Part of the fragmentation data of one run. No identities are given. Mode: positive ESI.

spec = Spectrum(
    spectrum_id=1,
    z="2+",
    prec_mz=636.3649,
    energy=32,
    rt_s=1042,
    peakList=[(138.8482, 0.022), (138.9595, 0.015), (185.0430, 0.012), (226.0676, 0.033), (347.0912, 0.025), (365.1060, 0.025), (388.1208, 0.052), (389.1265, 0.012), (406.1336, 0.022), (550.1718, 0.016), (636.3647, 1.000), (722.5532, 0.089), (723.5560, 0.028), (884.6098, 0.245), (885.6139, 0.086), (1046.6808, 0.033), (1249.7305, 0.567), (1250.7333, 0.316)]
)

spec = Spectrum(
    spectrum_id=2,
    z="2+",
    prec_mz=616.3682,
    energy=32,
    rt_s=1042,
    peakList=[(138.0554, 0.027), (226.0683, 0.068), (252.2683, 0.033), (264.2686, 1.000), (265.2719, 0.128), (282.2792, 0.060), (347.0961, 0.058), (365.1042, 0.046), (388.1212, 0.161), (497.2550, 0.028), (502.4993, 0.040), (550.1759, 0.042), (616.3660, 0.176), (712.2282, 0.302), (713.2282, 0.058), (730.2380, 0.468), (731.2420, 0.080), (1028.6544, 0.026)]
)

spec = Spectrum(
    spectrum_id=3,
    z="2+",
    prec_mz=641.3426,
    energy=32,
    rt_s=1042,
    peakList=[(126.0552, 0.187), (138.0551, 0.270), (144.0658, 0.191), (168.0658, 0.110), (186.0761, 0.285), (204.0866, 0.355), (234.9893, 0.109), (258.0063, 0.155), (264.2684, 1.000), (265.2715, 0.125), (276.0148, 0.118), (277.0009, 0.205), (318.0278, 0.185), (330.0269, 0.231), (379.0324, 0.279), (520.5095, 0.155), (844.6215, 0.118), (916.5443, 0.148)]
)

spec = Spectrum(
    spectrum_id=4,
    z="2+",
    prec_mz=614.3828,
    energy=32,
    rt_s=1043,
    peakList=[(96.0439, 0.035), (126.0552, 0.319), (127.0386, 0.027), (138.0551, 0.462), (144.0665, 0.144), (168.0655, 0.167), (186.0762, 0.222), (204.0872, 0.314), (252.2691, 0.056), (264.2686, 1.000), (265.2709, 0.125), (282.2791, 0.084), (302.7798, 0.031), (502.4961, 0.051), (520.5076, 0.191), (521.5059, 0.060), (844.6080, 0.112), (845.6090, 0.042)]
)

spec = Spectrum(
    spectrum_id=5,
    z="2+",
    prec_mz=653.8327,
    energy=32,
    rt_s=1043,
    peakList=[(138.0543, 0.127), (185.0422, 0.133), (226.0689, 0.774), (236.2382, 0.116), (264.2688, 1.000), (270.2790, 0.122), (279.0043, 0.255), (279.9988, 0.280), (304.2609, 0.112), (321.0258, 0.141), (333.0255, 0.131), (388.1213, 0.650), (422.0634, 0.115), (423.0596, 0.180), (560.5043, 0.120), (884.6116, 0.641), (885.6137, 0.306), (919.5471, 0.124)]
)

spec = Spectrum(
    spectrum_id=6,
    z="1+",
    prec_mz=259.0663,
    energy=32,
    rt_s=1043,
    peakList=[(51.9405, 0.031), (58.0652, 0.025), (67.9350, 0.041), (167.0197, 0.105), (183.0148, 0.051), (185.0298, 0.284), (197.0299, 0.153), (201.0264, 0.078), (201.8661, 0.067), (212.9752, 0.027), (213.0268, 0.033), (215.0403, 0.995), (218.8675, 0.122), (219.8755, 0.132), (220.8813, 0.037), (227.0490, 0.081), (231.0372, 0.038), (245.0511, 1.000)]
)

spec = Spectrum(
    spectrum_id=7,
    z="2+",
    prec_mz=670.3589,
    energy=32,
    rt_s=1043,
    peakList=[(138.0555, 0.492), (144.0657, 0.331), (186.0759, 0.341), (204.0868, 0.389), (226.0697, 0.215), (248.0507, 0.383), (264.2674, 0.449), (388.1217, 0.179), (487.7357, 0.182), (636.3672, 1.000), (636.8636, 0.569), (647.3582, 0.793), (647.8547, 0.359), (884.6175, 0.547), (1046.6582, 0.234), (1249.7375, 0.797), (1250.7373, 0.369), (1271.6985, 0.240)]
)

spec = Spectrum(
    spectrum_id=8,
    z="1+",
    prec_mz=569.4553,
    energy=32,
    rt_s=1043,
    peakList=[(80.9478, 0.010), (302.7838, 0.012), (513.3891, 0.128), (541.2715, 0.021), (541.4604, 0.385), (569.4626, 1.000)]
)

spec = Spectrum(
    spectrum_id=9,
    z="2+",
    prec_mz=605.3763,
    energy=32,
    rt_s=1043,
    peakList=[(95.0856, 0.096), (97.1009, 0.082), (126.0550, 0.205), (138.0553, 0.675), (144.0661, 0.094), (168.0662, 0.204), (186.0776, 0.057), (204.0872, 0.231), (252.2716, 0.136), (264.2690, 1.000), (265.2715, 0.139), (282.2784, 0.105), (292.2976, 0.076), (366.1436, 0.060), (502.5080, 0.086), (573.7747, 0.058), (776.2914, 0.061), (844.6263, 0.236)]
)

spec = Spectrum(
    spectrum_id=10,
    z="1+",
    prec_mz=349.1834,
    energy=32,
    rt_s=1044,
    peakList=[(80.9478, 0.009), (82.9443, 0.008), (133.0899, 0.007), (139.0159, 0.017), (200.8789, 0.039), (215.0252, 0.009), (216.8732, 0.034), (217.8775, 0.009), (218.8920, 0.021), (272.9816, 0.069), (302.9450, 0.025), (320.9589, 0.044), (349.1832, 1.000)]
)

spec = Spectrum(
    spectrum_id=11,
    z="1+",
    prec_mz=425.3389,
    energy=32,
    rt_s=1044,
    peakList=[(67.0068, 0.010), (80.9484, 0.028), (82.9448, 0.017), (155.0737, 0.010), (210.2322, 0.010), (281.1345, 0.026), (302.7838, 0.020), (357.1526, 0.017), (365.1935, 0.083), (382.0930, 0.010), (425.3391, 1.000)]
)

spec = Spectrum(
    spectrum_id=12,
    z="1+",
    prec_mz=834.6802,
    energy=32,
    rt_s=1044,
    peakList=[(184.0755, 0.005), (203.0540, 0.008), (654.6100, 0.006), (672.6236, 0.005), (834.6810, 1.000)]
)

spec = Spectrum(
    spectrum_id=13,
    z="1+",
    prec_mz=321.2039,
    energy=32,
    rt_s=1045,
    peakList=[(51.9401, 0.089), (70.9412, 0.093), (80.9474, 0.107), (84.9377, 0.124), (188.8777, 0.232), (202.8843, 0.108), (204.8729, 0.420), (205.8806, 0.138), (206.8897, 0.494), (218.8875, 0.151), (220.8690, 0.201), (221.8812, 0.135), (222.8842, 0.409), (232.8673, 0.087), (288.9324, 0.110), (289.1785, 0.172), (306.9395, 0.541), (321.2030, 1.000)]
)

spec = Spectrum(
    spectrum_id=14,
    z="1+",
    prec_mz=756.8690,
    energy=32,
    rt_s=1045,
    peakList=[(132.8599, 0.529), (266.2476, 0.511), (302.7990, 1.000), (567.3185, 0.530)]
)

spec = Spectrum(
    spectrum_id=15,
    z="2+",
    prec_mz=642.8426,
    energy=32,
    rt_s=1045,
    peakList=[(110.0490, 0.190), (138.0549, 0.386), (168.9745, 0.215), (204.0868, 0.335), (206.3281, 0.195), (242.7762, 0.227), (264.2702, 1.000), (302.8006, 0.209), (357.1492, 0.270), (500.6568, 0.239)]
)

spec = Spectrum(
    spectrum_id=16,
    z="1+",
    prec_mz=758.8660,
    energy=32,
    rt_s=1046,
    peakList=[(86.0966, 0.332), (146.9826, 0.229), (184.0737, 1.000), (266.9950, 0.133), (291.8052, 0.110), (302.8024, 0.201), (307.8060, 0.151), (405.8678, 0.207), (422.8033, 0.109), (439.9139, 0.202), (514.4655, 0.124), (515.4628, 0.413), (598.8864, 0.229), (639.4565, 0.266), (698.5162, 0.253)]
)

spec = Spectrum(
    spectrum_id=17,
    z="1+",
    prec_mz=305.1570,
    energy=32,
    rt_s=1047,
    peakList=[(51.9403, 0.064), (67.9351, 0.098), (84.9379, 0.036), (201.8653, 0.119), (202.8735, 0.303), (203.8790, 0.092), (216.8902, 0.052), (217.8588, 0.038), (218.8678, 0.340), (219.8752, 0.129), (220.8842, 0.445), (221.8848, 0.041), (230.8654, 0.033), (232.8840, 0.030), (234.8995, 0.070), (242.9056, 0.052), (290.9627, 0.121), (305.1579, 1.000)]
)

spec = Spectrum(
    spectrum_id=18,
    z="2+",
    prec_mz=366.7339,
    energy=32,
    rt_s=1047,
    peakList=[(51.4370, 0.066), (86.0965, 0.120), (97.1010, 0.091), (104.1074, 0.089), (138.0542, 0.109), (184.0731, 1.000), (203.8720, 0.112), (219.8696, 0.152), (259.0040, 0.169), (293.1501, 0.111), (319.9269, 0.150), (337.9309, 0.466), (338.9330, 0.145), (357.2294, 0.211), (357.7303, 0.297), (358.2288, 0.116), (611.4621, 0.080)]
)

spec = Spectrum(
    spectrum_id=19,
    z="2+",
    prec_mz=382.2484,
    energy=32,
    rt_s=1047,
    peakList=[(86.0965, 0.127), (125.0003, 0.048), (184.0736, 1.000), (259.0013, 0.102), (264.2681, 0.038), (279.1389, 0.060), (280.1452, 0.050), (286.1476, 0.051), (293.1516, 0.190), (293.6529, 0.045), (294.1598, 0.096), (300.1608, 0.047), (356.7290, 0.174), (357.2296, 0.290), (357.7294, 0.468), (366.7363, 0.115), (468.2145, 0.063), (530.3800, 0.039)]
)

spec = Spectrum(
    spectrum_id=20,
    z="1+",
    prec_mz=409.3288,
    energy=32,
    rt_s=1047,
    peakList=[(218.2206, 0.998), (381.0186, 1.000)]
)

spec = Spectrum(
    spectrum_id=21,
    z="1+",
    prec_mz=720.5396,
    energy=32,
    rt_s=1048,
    peakList=[(80.0538, 0.033), (80.0653, 0.015), (86.0964, 0.023), (125.0002, 0.016), (180.1179, 0.011), (184.0734, 0.220), (184.1086, 0.013), (185.0760, 0.020), (281.1972, 0.010), (295.8307, 0.007), (344.0269, 0.008), (360.1370, 0.008), (362.3604, 0.007), (369.3805, 0.008), (720.5388, 1.000)]
)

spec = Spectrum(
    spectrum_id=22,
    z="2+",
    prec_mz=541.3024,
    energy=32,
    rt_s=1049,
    peakList=[(85.0284, 0.127), (91.0393, 0.090), (97.0286, 0.099), (200.9700, 0.085), (236.9899, 0.096), (237.9895, 0.082), (264.2686, 1.000), (265.2723, 0.150), (279.0010, 0.120), (279.9998, 0.109), (369.7430, 0.133), (370.2420, 0.132), (381.0310, 0.100), (382.0311, 0.137), (450.7684, 0.105), (451.2736, 0.085), (520.5110, 0.157), (682.5542, 0.083)]
)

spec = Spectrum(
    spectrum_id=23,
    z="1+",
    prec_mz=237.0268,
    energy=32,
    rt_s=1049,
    peakList=[(71.0494, 0.321), (73.0473, 0.178), (93.9350, 0.108), (106.9437, 0.495), (107.0509, 0.100), (108.9593, 0.989), (122.9737, 0.123), (148.9729, 0.167), (150.9884, 0.136), (160.9747, 0.114), (161.0097, 0.123), (191.0197, 0.215), (204.9968, 0.123), (207.0288, 0.097), (207.0670, 0.173), (209.0302, 0.155), (222.9547, 0.177), (223.0635, 1.000)]
)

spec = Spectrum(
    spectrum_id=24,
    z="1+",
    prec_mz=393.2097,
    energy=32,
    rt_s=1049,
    peakList=[(149.0588, 0.019), (178.1215, 0.012), (353.1794, 0.013), (393.2059, 1.000)]
)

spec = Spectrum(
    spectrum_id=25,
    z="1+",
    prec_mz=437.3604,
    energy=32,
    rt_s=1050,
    peakList=[(109.3298, 0.010), (437.3586, 1.000)]
)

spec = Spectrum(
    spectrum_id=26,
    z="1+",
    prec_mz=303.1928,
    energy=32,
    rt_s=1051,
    peakList=[(80.9480, 0.334), (186.8857, 0.163), (199.8723, 0.177), (200.8787, 0.564), (214.9149, 0.155), (216.8743, 0.645), (217.8851, 0.173), (218.8898, 0.764), (226.8766, 0.186), (230.8778, 0.155), (232.8944, 0.299), (244.8906, 0.709), (256.8915, 0.305), (257.8423, 0.279), (260.8854, 0.197), (274.9050, 1.000), (275.8508, 0.317), (303.1901, 0.830)]
)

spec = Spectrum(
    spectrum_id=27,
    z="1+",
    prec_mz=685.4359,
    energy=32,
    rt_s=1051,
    peakList=[(164.9343, 0.010), (184.0735, 0.020), (240.1940, 0.011), (248.8783, 0.010), (626.2348, 0.011), (685.4361, 1.000)]
)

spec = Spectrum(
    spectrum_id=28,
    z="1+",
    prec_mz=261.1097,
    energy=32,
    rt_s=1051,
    peakList=[(102.9485, 0.194), (187.0275, 0.191), (202.8692, 0.316), (217.0392, 0.362), (219.8771, 0.290), (220.8795, 1.000), (247.0510, 0.568)]
)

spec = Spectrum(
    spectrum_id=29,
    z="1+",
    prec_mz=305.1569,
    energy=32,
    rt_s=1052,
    peakList=[(51.9403, 0.061), (67.9350, 0.094), (201.8655, 0.110), (202.8734, 0.286), (203.8800, 0.076), (216.8901, 0.045), (217.8559, 0.027), (218.8680, 0.338), (219.8752, 0.114), (220.8840, 0.449), (221.8846, 0.049), (230.8672, 0.032), (232.8833, 0.029), (234.9001, 0.067), (242.9051, 0.060), (277.8528, 0.027), (290.9626, 0.134), (305.1581, 1.000)]
)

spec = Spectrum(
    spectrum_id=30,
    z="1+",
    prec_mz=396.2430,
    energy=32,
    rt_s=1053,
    peakList=[(71.0721, 0.153), (86.0968, 0.344), (100.1114, 0.192), (100.9420, 0.146), (159.1264, 0.473), (169.9812, 0.171), (184.0730, 0.884), (190.0055, 0.151), (259.0028, 0.240), (262.2511, 0.160), (302.8180, 0.225), (311.2092, 1.000), (340.2118, 0.247), (370.7357, 0.786), (371.2368, 0.473)]
)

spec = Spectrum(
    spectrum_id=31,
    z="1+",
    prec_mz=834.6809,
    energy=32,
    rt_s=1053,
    peakList=[(86.0962, 0.014), (184.0750, 0.026), (203.0504, 0.011), (264.2729, 0.012), (834.6805, 1.000)]
)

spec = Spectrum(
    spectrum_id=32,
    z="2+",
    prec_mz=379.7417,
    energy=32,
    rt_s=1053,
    peakList=[(60.0808, 0.025), (86.0965, 0.129), (104.1067, 0.031), (125.0003, 0.044), (184.0735, 1.000), (185.0765, 0.032), (240.9912, 0.023), (251.1241, 0.061), (258.9998, 0.112), (260.2354, 0.037), (262.2530, 0.068), (318.1754, 0.056), (369.7286, 0.027), (370.2375, 0.088), (370.7363, 0.473), (370.8440, 0.024), (371.2389, 0.173), (379.7421, 0.085)]
)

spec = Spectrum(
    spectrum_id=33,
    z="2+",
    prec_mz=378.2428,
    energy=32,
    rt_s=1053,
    peakList=[(55.0545, 0.030), (86.0964, 0.092), (104.1070, 0.037), (184.0735, 0.342), (196.9298, 0.029), (237.9937, 0.044), (250.1203, 0.040), (250.6160, 0.060), (255.0069, 0.033), (256.0028, 0.253), (262.2529, 0.141), (340.4044, 0.032), (349.4086, 0.072), (349.9040, 0.049), (368.7411, 0.125), (369.2376, 1.000), (369.7393, 0.374), (434.1762, 0.041)]
)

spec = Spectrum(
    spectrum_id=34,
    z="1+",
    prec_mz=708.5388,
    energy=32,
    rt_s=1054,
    peakList=[(94.0137, 0.025), (227.2004, 0.042), (258.7570, 0.028), (708.5367, 1.000)]
)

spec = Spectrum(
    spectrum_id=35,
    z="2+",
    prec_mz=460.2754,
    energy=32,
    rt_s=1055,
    peakList=[(85.0284, 0.175), (91.0392, 0.173), (97.0285, 0.173), (127.0396, 0.086), (236.9909, 0.061), (237.9885, 0.130), (252.2680, 0.068), (264.2684, 1.000), (265.2713, 0.153), (279.0032, 0.065), (280.0011, 0.077), (282.2784, 0.086), (322.0112, 0.073), (339.2059, 0.095), (381.0329, 0.072), (382.0304, 0.115), (399.2198, 0.136), (520.5113, 0.123)]
)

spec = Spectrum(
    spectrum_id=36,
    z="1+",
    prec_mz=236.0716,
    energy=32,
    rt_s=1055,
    peakList=[(51.9402, 0.149), (83.9296, 0.162), (105.0328, 0.107), (106.9432, 0.135), (106.9639, 0.123), (107.9616, 1.000), (108.9590, 0.311), (121.9777, 0.107), (125.9716, 0.367), (127.9675, 0.165), (130.9429, 0.208), (174.0059, 0.712), (175.9969, 0.220), (176.0224, 0.338), (189.9569, 0.173), (207.9672, 0.207), (208.0465, 0.144), (222.0301, 0.111)]
)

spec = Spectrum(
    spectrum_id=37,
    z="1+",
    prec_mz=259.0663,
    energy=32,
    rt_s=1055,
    peakList=[(67.9352, 0.044), (131.0008, 0.024), (167.0193, 0.116), (170.1175, 0.037), (183.0153, 0.056), (185.0294, 0.296), (197.0302, 0.149), (201.0258, 0.059), (201.8656, 0.068), (203.8821, 0.044), (213.0268, 0.060), (215.0399, 0.957), (215.8810, 0.026), (218.8676, 0.173), (219.8757, 0.167), (227.0516, 0.091), (231.0392, 0.039), (245.0505, 1.000)]
)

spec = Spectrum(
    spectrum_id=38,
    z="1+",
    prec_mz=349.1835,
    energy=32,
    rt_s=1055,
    peakList=[(64.9775, 0.008), (73.1079, 0.008), (80.9476, 0.009), (82.9454, 0.008), (139.0150, 0.016), (200.8785, 0.044), (216.8734, 0.034), (218.8907, 0.039), (268.9902, 0.012), (272.9824, 0.071), (302.8103, 0.007), (302.9458, 0.039), (303.9544, 0.010), (320.9615, 0.054), (349.1827, 1.000)]
)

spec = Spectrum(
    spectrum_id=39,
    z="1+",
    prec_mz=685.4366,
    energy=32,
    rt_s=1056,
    peakList=[(107.9570, 0.007), (184.0740, 0.014), (264.2708, 0.008), (561.5017, 0.009), (685.4362, 1.000)]
)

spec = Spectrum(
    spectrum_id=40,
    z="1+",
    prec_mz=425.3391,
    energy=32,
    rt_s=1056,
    peakList=[(71.0855, 0.157), (80.9478, 0.248), (189.1854, 0.097), (190.9934, 0.105), (220.8802, 0.118), (281.1388, 0.236), (357.1481, 0.365), (365.1931, 1.000), (393.2540, 0.105), (425.3329, 0.748)]
)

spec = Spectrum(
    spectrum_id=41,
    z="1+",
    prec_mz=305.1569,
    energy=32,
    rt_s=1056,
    peakList=[(51.9404, 0.063), (67.9351, 0.103), (84.9379, 0.039), (102.9487, 0.030), (201.8657, 0.117), (202.8732, 0.285), (203.8797, 0.101), (216.8906, 0.051), (218.8681, 0.327), (219.8754, 0.119), (220.8840, 0.438), (221.8862, 0.044), (230.8654, 0.035), (234.8997, 0.078), (242.9061, 0.064), (277.8506, 0.030), (290.9619, 0.120), (305.1581, 1.000)]
)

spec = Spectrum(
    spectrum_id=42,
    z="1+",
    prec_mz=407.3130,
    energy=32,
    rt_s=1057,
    peakList=[(80.9478, 0.008), (133.1039, 0.006), (184.0719, 0.007), (302.7698, 0.009), (407.3138, 1.000)]
)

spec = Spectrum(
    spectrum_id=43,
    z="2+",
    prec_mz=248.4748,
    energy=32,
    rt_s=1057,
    peakList=[(99.0442, 0.452), (146.9742, 0.260), (147.9900, 0.499), (152.9881, 0.230), (159.0659, 1.000), (186.0065, 0.447), (188.0242, 0.899), (189.0056, 0.448), (193.9938, 0.255), (216.0222, 0.249), (217.0090, 0.236), (220.0417, 0.259), (220.4445, 0.397), (227.4506, 0.915), (229.4487, 0.264), (233.1521, 0.541), (234.0294, 0.560), (236.4552, 0.294)]
)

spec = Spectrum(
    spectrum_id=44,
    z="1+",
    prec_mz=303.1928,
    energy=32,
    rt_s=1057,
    peakList=[(80.9480, 0.350), (199.8740, 0.203), (200.8790, 0.492), (214.9114, 0.280), (216.8739, 0.607), (217.8831, 0.265), (218.8904, 0.892), (226.8789, 0.205), (230.8783, 0.224), (232.8938, 0.360), (244.8894, 0.751), (256.8903, 0.251), (257.8430, 0.269), (260.8875, 0.263), (271.1537, 0.188), (274.9060, 0.969), (275.8539, 0.346), (303.1910, 1.000)]
)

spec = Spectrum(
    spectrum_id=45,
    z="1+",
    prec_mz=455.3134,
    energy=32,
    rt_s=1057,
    peakList=[(53.0548, 0.021), (80.9487, 0.022), (103.0420, 0.020), (203.8846, 0.031), (315.1531, 0.032), (455.3168, 1.000)]
)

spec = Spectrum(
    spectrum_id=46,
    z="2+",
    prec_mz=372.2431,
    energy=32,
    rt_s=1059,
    peakList=[(57.0702, 0.055), (80.9475, 0.032), (86.0963, 0.052), (100.1125, 0.032), (184.0741, 0.071), (202.8714, 0.031), (203.8732, 0.119), (256.0023, 0.111), (283.2631, 1.000), (302.7975, 0.050), (305.9430, 0.189), (311.9317, 0.089), (323.9513, 0.192), (325.9460, 0.042), (362.7414, 0.045), (363.2393, 0.303), (363.7395, 0.091), (599.8165, 0.034)]
)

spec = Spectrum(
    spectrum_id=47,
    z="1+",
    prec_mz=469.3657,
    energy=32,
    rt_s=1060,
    peakList=[(171.0060, 0.012), (189.0156, 0.027), (329.1722, 0.068), (469.3587, 1.000)]
)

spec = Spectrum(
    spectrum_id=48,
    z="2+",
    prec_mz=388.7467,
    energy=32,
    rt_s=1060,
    peakList=[(81.0699, 0.042), (86.0965, 0.159), (95.0859, 0.046), (104.1071, 0.045), (125.0004, 0.056), (184.0360, 0.049), (184.0735, 1.000), (250.2537, 0.056), (256.0034, 0.144), (286.1448, 0.211), (287.1519, 0.114), (293.1531, 0.109), (363.2386, 0.404), (363.7387, 0.171), (364.2387, 0.343), (372.2444, 0.043), (379.2507, 0.072), (379.7578, 0.043)]
)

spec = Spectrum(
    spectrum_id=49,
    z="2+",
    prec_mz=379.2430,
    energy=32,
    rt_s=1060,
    peakList=[(67.0547, 0.050), (80.9482, 0.067), (81.0700, 0.050), (86.0970, 0.111), (93.0699, 0.051), (184.0733, 1.000), (184.1086, 0.074), (218.8677, 0.057), (256.0029, 0.180), (258.9992, 0.052), (264.2699, 0.137), (347.1717, 0.112), (350.4118, 0.174), (362.7381, 0.059), (363.2368, 0.299), (363.7393, 0.067), (369.7277, 0.053), (370.7368, 0.167)]
)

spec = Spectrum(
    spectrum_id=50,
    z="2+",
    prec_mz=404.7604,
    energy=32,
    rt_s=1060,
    peakList=[(86.0965, 0.120), (93.0703, 0.037), (124.9993, 0.059), (184.0736, 1.000), (185.0773, 0.038), (252.1294, 0.041), (252.6290, 0.084), (254.6274, 0.052), (258.0060, 0.040), (259.0005, 0.114), (264.2691, 0.114), (268.6287, 0.058), (277.0094, 0.037), (379.2420, 0.102), (379.7443, 0.245), (380.2408, 0.094), (574.4160, 0.070), (575.4127, 0.042)]
)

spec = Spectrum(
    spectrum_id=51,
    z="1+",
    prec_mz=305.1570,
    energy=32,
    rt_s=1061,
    peakList=[(51.9403, 0.060), (67.9350, 0.124), (84.9378, 0.033), (201.8657, 0.125), (202.8733, 0.311), (203.8792, 0.099), (216.8898, 0.048), (217.8577, 0.030), (218.8681, 0.373), (219.8749, 0.146), (220.8839, 0.493), (221.8849, 0.044), (230.8651, 0.036), (232.8814, 0.032), (234.8989, 0.081), (242.9047, 0.068), (290.9623, 0.131), (305.1580, 1.000)]
)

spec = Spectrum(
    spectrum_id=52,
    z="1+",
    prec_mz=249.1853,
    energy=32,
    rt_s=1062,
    peakList=[(71.0635, 0.008), (96.9379, 0.014), (115.0760, 0.015), (116.9844, 0.009), (146.9735, 0.012), (147.9912, 0.025), (161.0962, 0.015), (189.0070, 0.010), (193.9953, 0.010), (203.1059, 0.010), (203.8807, 0.008), (209.8790, 0.012), (219.8768, 0.009), (233.1526, 0.084), (235.0185, 0.010), (249.1862, 1.000)]
)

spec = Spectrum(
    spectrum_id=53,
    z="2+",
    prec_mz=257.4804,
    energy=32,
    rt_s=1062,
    peakList=[(80.9483, 0.336), (104.1070, 0.152), (125.0265, 0.353), (166.9477, 0.176), (180.9616, 0.840), (194.9777, 0.472), (196.9556, 0.823), (197.9569, 0.159), (200.8974, 0.150), (202.8857, 0.611), (203.8841, 0.162), (210.9723, 1.000), (217.8835, 0.501), (218.8837, 0.493), (219.8785, 0.177), (224.9884, 0.411), (227.4546, 0.154), (243.0002, 0.258)]
)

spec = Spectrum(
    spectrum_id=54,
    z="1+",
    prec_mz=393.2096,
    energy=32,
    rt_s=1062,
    peakList=[(80.9473, 0.024), (149.0595, 0.026), (270.2775, 0.014), (298.0213, 0.014), (302.7876, 0.013), (353.1728, 0.019), (393.2056, 1.000)]
)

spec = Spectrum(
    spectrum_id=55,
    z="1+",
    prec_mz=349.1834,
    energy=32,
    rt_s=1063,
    peakList=[(62.8972, 0.008), (64.9781, 0.009), (139.0157, 0.015), (200.8805, 0.045), (216.8773, 0.039), (218.8895, 0.044), (272.9824, 0.060), (302.9460, 0.043), (320.9607, 0.056), (321.1507, 0.010), (338.9659, 0.010), (349.1829, 1.000)]
)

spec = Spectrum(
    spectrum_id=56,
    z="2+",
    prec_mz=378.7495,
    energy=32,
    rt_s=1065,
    peakList=[(57.0703, 0.571), (69.0335, 0.344), (71.0859, 0.330), (81.0337, 0.228), (85.0285, 0.986), (97.0286, 1.000), (109.0288, 0.219), (127.0393, 0.368), (145.0497, 0.542), (177.9668, 0.494), (236.9925, 0.433), (237.9895, 0.288), (256.2646, 0.377), (264.2686, 0.696), (349.9042, 0.511), (369.7415, 0.208), (373.2032, 0.364), (378.7509, 0.408)]
)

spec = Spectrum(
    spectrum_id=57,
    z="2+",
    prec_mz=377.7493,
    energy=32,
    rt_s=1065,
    peakList=[(57.0700, 0.454), (71.0859, 0.308), (85.0288, 0.270), (174.9693, 0.329), (234.9912, 0.566), (256.2642, 0.429), (278.9422, 0.210), (296.9575, 0.388), (316.9619, 0.261), (328.1942, 1.000), (340.4026, 0.278), (340.9038, 0.201), (349.4092, 0.871), (349.9065, 0.775), (358.4152, 0.351), (368.7451, 0.272), (369.2133, 0.195), (370.2068, 0.615)]
)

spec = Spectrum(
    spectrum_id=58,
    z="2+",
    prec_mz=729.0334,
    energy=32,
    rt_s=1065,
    peakList=[(184.0736, 0.110), (252.2690, 0.081), (264.2686, 1.000), (265.2719, 0.145), (282.2793, 0.077), (339.2057, 0.188), (340.2065, 0.046), (398.2194, 0.103), (399.2187, 0.316), (400.2184, 0.046), (410.2195, 0.045), (411.2215, 0.078), (502.4965, 0.075), (520.5085, 0.180), (521.5145, 0.051), (682.5645, 0.158), (683.5643, 0.056), (756.4827, 0.031)]
)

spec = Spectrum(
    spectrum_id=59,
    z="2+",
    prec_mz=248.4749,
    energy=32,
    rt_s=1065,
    peakList=[(99.0442, 0.363), (114.5307, 0.230), (146.9733, 0.279), (147.9911, 0.461), (152.9871, 0.242), (159.0653, 0.801), (186.0066, 0.406), (188.0227, 0.952), (189.0069, 0.420), (205.0052, 0.227), (220.4436, 0.450), (220.9439, 0.250), (227.4529, 1.000), (227.9508, 0.425), (233.1546, 0.439), (234.0310, 0.538), (236.4553, 0.472), (289.9238, 0.344)]
)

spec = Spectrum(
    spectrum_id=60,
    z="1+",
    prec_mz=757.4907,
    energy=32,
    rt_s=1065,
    peakList=[(114.9832, 0.030), (177.9669, 0.042), (184.0735, 0.048), (199.0425, 0.038), (204.0082, 0.040), (264.2682, 0.265), (335.1618, 0.033), (337.1799, 0.042), (339.2032, 0.223), (340.2080, 0.112), (357.2068, 0.131), (398.2209, 0.056), (399.2180, 1.000), (410.2229, 0.030), (411.2181, 0.303), (501.2539, 0.057), (577.4273, 0.041), (739.4870, 0.040)]
)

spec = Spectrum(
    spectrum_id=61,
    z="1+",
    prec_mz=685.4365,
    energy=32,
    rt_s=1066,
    peakList=[(81.0692, 0.025), (82.0647, 0.051), (252.2671, 0.064), (253.2727, 0.079), (254.2737, 0.028), (264.2686, 0.801), (265.2719, 1.000), (266.2757, 0.398), (267.2790, 0.028), (282.2803, 0.046), (283.2833, 0.062), (284.2835, 0.032), (503.4986, 0.033), (504.5009, 0.078), (505.5064, 0.027), (506.5200, 0.035), (522.5132, 0.036), (685.4290, 0.616)]
)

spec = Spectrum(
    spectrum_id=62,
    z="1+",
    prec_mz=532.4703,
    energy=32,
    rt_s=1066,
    peakList=[(319.2725, 0.057), (514.4503, 0.079), (517.6544, 0.075), (532.4774, 1.000)]
)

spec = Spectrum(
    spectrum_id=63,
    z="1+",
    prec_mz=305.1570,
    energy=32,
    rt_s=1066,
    peakList=[(51.9403, 0.069), (67.9350, 0.110), (84.9373, 0.040), (201.8659, 0.137), (202.8733, 0.323), (203.8801, 0.109), (216.8898, 0.055), (217.8560, 0.037), (218.8682, 0.376), (219.8745, 0.138), (220.8839, 0.506), (221.8840, 0.045), (230.8680, 0.043), (232.8814, 0.027), (234.8999, 0.081), (242.9055, 0.071), (290.9630, 0.134), (305.1579, 1.000)]
)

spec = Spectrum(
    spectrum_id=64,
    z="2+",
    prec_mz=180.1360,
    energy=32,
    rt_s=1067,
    peakList=[(83.9299, 0.168), (91.9664, 0.094), (106.9802, 0.090), (120.9798, 0.146), (127.9562, 0.471), (133.9774, 0.360), (134.9545, 0.091), (134.9781, 0.146), (137.9719, 0.106), (144.9592, 0.116), (145.9666, 1.000), (149.0231, 0.158), (149.9720, 0.108), (151.9881, 0.283), (159.9823, 0.146), (163.0391, 0.106), (163.9772, 0.499), (177.9924, 0.095)]
)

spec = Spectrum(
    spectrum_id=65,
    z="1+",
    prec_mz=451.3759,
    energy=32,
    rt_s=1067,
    peakList=[(59.9352, 0.085), (80.9481, 0.203), (136.0576, 0.091), (176.1535, 0.094), (202.8752, 0.146), (218.8668, 0.134), (302.7834, 0.156), (303.8002, 0.101), (451.3711, 1.000)]
)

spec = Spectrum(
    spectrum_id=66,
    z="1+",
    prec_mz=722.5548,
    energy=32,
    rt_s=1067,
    peakList=[(51.0133, 0.010), (79.9397, 0.010), (184.0741, 0.019), (302.7681, 0.012), (722.5548, 1.000)]
)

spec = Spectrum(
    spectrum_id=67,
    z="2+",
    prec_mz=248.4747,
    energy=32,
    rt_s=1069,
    peakList=[(99.0444, 0.308), (146.9747, 0.335), (147.9904, 0.489), (159.0642, 0.851), (186.0074, 0.358), (187.9871, 0.267), (188.0225, 0.898), (189.0062, 0.325), (203.0277, 0.240), (216.0154, 0.261), (220.4453, 0.447), (227.4504, 1.000), (227.9535, 0.292), (229.4505, 0.244), (233.1534, 0.467), (234.0286, 0.579), (235.0211, 0.261), (236.4562, 0.583)]
)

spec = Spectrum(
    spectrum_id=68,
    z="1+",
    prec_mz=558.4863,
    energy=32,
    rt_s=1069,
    peakList=[(62.0498, 0.035), (62.0579, 0.013), (558.4863, 1.000)]
)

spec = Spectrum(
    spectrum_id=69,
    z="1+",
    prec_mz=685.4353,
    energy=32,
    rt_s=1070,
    peakList=[(60.0807, 0.018), (86.0965, 0.152), (104.1067, 0.027), (125.0005, 0.094), (184.0737, 1.000), (184.1126, 0.027), (264.2669, 0.087), (502.4907, 0.017), (685.4289, 0.556)]
)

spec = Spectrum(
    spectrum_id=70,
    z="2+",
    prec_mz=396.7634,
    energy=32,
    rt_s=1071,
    peakList=[(86.0964, 0.122), (104.1074, 0.033), (124.9996, 0.051), (184.0735, 1.000), (185.0762, 0.036), (259.0016, 0.087), (264.2676, 0.052), (293.1519, 0.178), (293.6541, 0.066), (294.1562, 0.151), (294.6612, 0.033), (300.1603, 0.058), (370.7413, 0.058), (371.2451, 0.271), (371.7449, 0.431), (372.2453, 0.200), (380.7483, 0.087), (496.2461, 0.059)]
)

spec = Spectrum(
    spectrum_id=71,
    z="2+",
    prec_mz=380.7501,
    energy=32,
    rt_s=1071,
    peakList=[(67.0540, 0.054), (81.0697, 0.060), (86.0962, 0.155), (100.1121, 0.081), (184.0740, 1.000), (258.9997, 0.099), (264.2695, 0.058), (293.1530, 0.158), (293.6530, 0.074), (294.1528, 0.150), (300.1559, 0.066), (302.7644, 0.068), (302.8300, 0.065), (371.2443, 0.164), (371.7460, 0.312), (372.2485, 0.099), (380.7494, 0.135), (496.2426, 0.106)]
)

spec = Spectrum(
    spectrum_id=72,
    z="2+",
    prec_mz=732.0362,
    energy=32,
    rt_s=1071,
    peakList=[(104.1071, 0.134), (125.0000, 0.058), (184.0735, 1.000), (185.0763, 0.036), (258.0034, 0.038), (264.2685, 0.104), (280.2638, 0.051), (462.7790, 0.034), (471.7852, 0.091), (472.2841, 0.101), (502.4978, 0.078), (520.5094, 0.103), (521.2654, 0.222), (522.2655, 0.124), (523.2624, 0.045), (723.0286, 0.042), (732.0359, 0.310), (759.4953, 0.036)]
)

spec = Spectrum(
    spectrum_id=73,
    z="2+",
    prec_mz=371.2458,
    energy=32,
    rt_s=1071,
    peakList=[(86.0964, 0.137), (125.0012, 0.057), (162.9469, 0.041), (184.0735, 1.000), (202.8734, 0.088), (218.8681, 0.040), (259.0069, 0.051), (264.2653, 0.076), (293.1519, 0.190), (293.6532, 0.051), (294.1615, 0.041), (300.1588, 0.057), (304.9416, 0.142), (310.9326, 0.062), (311.2944, 0.058), (322.9517, 0.104), (362.2584, 0.138), (362.7613, 0.051)]
)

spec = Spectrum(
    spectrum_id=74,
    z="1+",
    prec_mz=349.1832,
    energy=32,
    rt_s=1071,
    peakList=[(200.8786, 0.054), (215.1802, 0.016), (216.8720, 0.046), (218.8884, 0.041), (272.9812, 0.041), (302.7858, 0.025), (302.9458, 0.058), (320.9605, 0.083), (349.1832, 1.000)]
)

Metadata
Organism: Homo sapiens
Instrument: Thermo Q Exactive HF-X Orbitrap
Preparation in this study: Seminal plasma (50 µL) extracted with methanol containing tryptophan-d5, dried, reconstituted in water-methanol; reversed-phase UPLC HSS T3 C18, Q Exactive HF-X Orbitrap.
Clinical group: low semen quality
Birth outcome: Live birth
Material: seminal plasma
Run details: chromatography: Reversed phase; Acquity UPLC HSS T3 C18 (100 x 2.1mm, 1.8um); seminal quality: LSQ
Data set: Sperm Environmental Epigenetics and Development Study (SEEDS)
